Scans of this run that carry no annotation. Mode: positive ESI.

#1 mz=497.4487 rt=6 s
> 45.0287: 16
> 71.0762: 16
> 89.0505: 100
> 90.0558: 12
> 101.0455: 12
> 129.0393: 40
> 133.0705: 62
> 177.0919: 16
> 283.1482: 56
> 284.1469: 45

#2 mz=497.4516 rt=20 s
> 45.0296: 11
> 89.0518: 65
> 90.0518: 21
> 129.0393: 21
> 133.0705: 100
> 134.0709: 42
> 151.0823: 21
> 177.0957: 21
> 283.1387: 53
> 284.1540: 62

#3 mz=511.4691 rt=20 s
> 57.0678: 33
> 59.0476: 33
> 71.0888: 33
> 85.1039: 100
> 86.0998: 67
> 87.0425: 33
> 89.0613: 33
> 99.1229: 33
> 101.0560: 33
> 115.0498: 33

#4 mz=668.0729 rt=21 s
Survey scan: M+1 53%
> 374.9525: 29
> 390.9588: 22
> 495.9568: 22
> 503.0166: 14
> 510.9583: 37
> 511.9752: 14
> 513.9516: 14
> 515.9957: 100
> 649.9721: 22
> 651.0043: 22

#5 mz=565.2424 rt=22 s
> 46.0595: 29
> 71.0785: 29
> 281.2644: 88
> 282.2480: 75
> 299.2730: 100
> 309.2957: 75
> 310.2825: 75
> 327.2967: 75
> 414.1429: 83
> 547.1728: 46

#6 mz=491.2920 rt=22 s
> 57.0634: 34
> 95.0739: 34
> 100.0971: 66
> 109.0885: 34
> 123.0682: 34
> 147.0608: 34
> 157.0365: 34
> 227.1537: 66
> 267.0012: 66
> 379.1218: 100

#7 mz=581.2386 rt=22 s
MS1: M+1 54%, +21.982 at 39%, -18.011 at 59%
> 109.1040: 26
> 114.0557: 26
> 138.1417: 26
> 172.1155: 26
> 227.1617: 26
> 270.1109: 26
> 295.0985: 50
> 325.3324: 26
> 347.0818: 26
> 581.2344: 100

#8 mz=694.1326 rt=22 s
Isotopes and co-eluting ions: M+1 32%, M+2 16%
> 168.0871: 2
> 452.3999: 2
> 477.0385: 2
> 507.4013: 2
> 578.1082: 2
> 581.2310: 2
> 632.1069: 2
> 658.6372: 2
> 691.9755: 3
> 694.1286: 100

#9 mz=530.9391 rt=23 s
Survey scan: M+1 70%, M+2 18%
> 104.9904: 14
> 222.0490: 7
> 222.2626: 7
> 227.2236: 14
> 382.8740: 14
> 384.8755: 51
> 412.8684: 100
> 438.8921: 14
> 466.8763: 14
> 494.8746: 14

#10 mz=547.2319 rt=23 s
> 73.0260: 43
> 151.0951: 50
> 200.0466: 43
> 305.1354: 50
> 384.9083: 50
> 399.8978: 43
> 412.9090: 100
> 422.3946: 50
> 518.1984: 50
> 531.3582: 50

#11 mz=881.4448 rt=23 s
> 59.0638: 29
> 167.0702: 33
> 369.1568: 29
> 371.0898: 29
> 523.3229: 33
> 565.2499: 100
> 566.2526: 33
> 580.4858: 33
> 608.5669: 67
> 864.1046: 33

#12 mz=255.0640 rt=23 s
> 55.0508: 43
> 57.0687: 43
> 81.0631: 50
> 137.0074: 50
> 181.0501: 50
> 196.9417: 100
> 199.0514: 50
> 210.0233: 50
> 213.9844: 50
> 227.0563: 50

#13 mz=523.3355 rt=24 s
> 59.0605: 25
> 83.0871: 25
> 107.0849: 25
> 133.0901: 25
> 165.0926: 75
> 170.1613: 25
> 198.1490: 50
> 245.0480: 25
> 281.0513: 25
> 523.3390: 100

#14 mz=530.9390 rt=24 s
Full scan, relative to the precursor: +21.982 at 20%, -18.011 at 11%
> 71.0840: 14
> 104.9997: 14
> 111.1154: 14
> 343.1711: 14
> 382.8983: 27
> 384.9193: 100
> 391.1893: 14
> 412.9175: 68
> 422.9261: 27
> 450.8529: 27

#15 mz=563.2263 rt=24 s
> 381.1597: 50
> 384.9193: 100
> 412.9175: 50
> 481.3297: 50
> 483.2987: 50
> 501.2224: 50
> 517.1625: 50
> 519.2098: 50
> 545.2044: 100
> 548.1780: 100

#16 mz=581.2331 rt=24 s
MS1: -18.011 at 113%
> 151.0554: 50
> 299.2579: 50
> 402.1575: 50
> 412.1612: 50
> 483.3574: 50
> 501.3482: 50
> 521.2322: 50
> 536.1501: 50
> 545.1880: 50
> 563.2203: 100

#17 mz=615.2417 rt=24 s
> 133.0934: 67
> 339.0936: 67
> 357.0776: 67
> 358.0581: 100
> 359.0746: 67
> 360.0632: 100
> 415.2538: 100
> 416.2596: 100
> 597.2357: 67
> 598.4382: 67

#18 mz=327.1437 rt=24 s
> 59.0519: 4
> 77.0191: 4
> 80.9820: 4
> 98.9858: 100
> 101.0715: 4
> 282.0652: 4
> 282.1832: 6

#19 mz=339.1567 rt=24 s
> 98.9858: 100
> 101.0644: 67
> 129.0377: 33
> 155.0679: 33
> 160.0846: 33
> 163.1412: 33
> 182.0783: 33
> 259.0732: 33
> 265.9949: 33
> 284.0204: 67

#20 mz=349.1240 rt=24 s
> 57.0700: 50
> 62.0389: 43
> 71.0840: 43
> 97.0631: 50
> 98.9886: 50
> 142.0889: 50
> 151.1469: 50
> 207.0999: 50
> 225.1076: 100
> 251.0056: 50

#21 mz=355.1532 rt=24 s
> 45.0370: 50
> 59.0530: 50
> 70.0688: 50
> 87.0464: 100
> 88.0510: 50
> 116.0529: 100
> 121.1070: 50
> 131.0843: 50
> 159.0816: 50
> 195.0496: 50

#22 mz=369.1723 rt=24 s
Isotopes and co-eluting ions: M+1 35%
> 81.0705: 50
> 87.0425: 50
> 97.1060: 50
> 101.0630: 100
> 123.1164: 50
> 135.1210: 50
> 147.1160: 50
> 172.0860: 50
> 182.0821: 50
> 324.3193: 100

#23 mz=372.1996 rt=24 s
> 46.0689: 100
> 57.0742: 100
> 60.0670: 50
> 71.0876: 50
> 100.1145: 100
> 101.0616: 100
> 111.0428: 50
> 129.0537: 50
> 210.1648: 100
> 211.1479: 100

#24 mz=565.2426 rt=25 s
> 147.0563: 25
> 282.0652: 25
> 282.2847: 25
> 283.0455: 25
> 284.0488: 50
> 299.3017: 25
> 300.0509: 25
> 309.3177: 25
> 418.0161: 50
> 565.2398: 100

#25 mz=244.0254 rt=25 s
> 55.0508: 50
> 58.0634: 50
> 80.0428: 50
> 81.0555: 50
> 83.0411: 100
> 95.0739: 50
> 100.1070: 50
> 110.0446: 50
> 112.0302: 50
> 164.0512: 100

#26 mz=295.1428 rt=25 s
> 44.0541: 29
> 55.0530: 29
> 107.0922: 33
> 149.0346: 33
> 160.0739: 100
> 163.1161: 33
> 185.1153: 33
> 190.0965: 33
> 208.1021: 33
> 227.1384: 33

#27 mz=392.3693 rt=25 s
> 46.0689: 9
> 71.0864: 10
> 89.0653: 10
> 133.0853: 20
> 138.0773: 10
> 149.0243: 100
> 150.0243: 30
> 160.0793: 10
> 251.0546: 10
> 312.0523: 10

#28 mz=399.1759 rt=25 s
> 57.0731: 100
> 81.0731: 100
> 113.0330: 100
> 129.0617: 100
> 149.0277: 100
> 150.0295: 100
> 156.1003: 100
> 182.1542: 100
> 215.1073: 100
> 318.1537: 100

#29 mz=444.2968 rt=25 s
> 46.0546: 43
> 57.0753: 50
> 59.0486: 50
> 89.0666: 50
> 114.0917: 50
> 133.0820: 100
> 151.1020: 100
> 177.0955: 50
> 399.0047: 50
> 399.1844: 50

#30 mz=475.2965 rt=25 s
> 71.0852: 50
> 122.0630: 50
> 134.0581: 100
> 148.0703: 50
> 249.1390: 100
> 307.1048: 50
> 326.0501: 50
> 354.0938: 50
> 363.1711: 100
> 419.2380: 100

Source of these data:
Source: Haliotis discus hannai
MS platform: ABI Sciex 5600 TripleTOF
Treatment: 31 °C acute heat for 3 hours
Method: positive ion mode, HILIC
Material: hepatopancreas
Acclimation: 30 °C for 62 days
Run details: heat exposure: group H exposure to 31°C for 3hours; chromatography: HILIC; Acquity UPLC BEH Amide (100 x 2.1mm, 1.7µm)
Data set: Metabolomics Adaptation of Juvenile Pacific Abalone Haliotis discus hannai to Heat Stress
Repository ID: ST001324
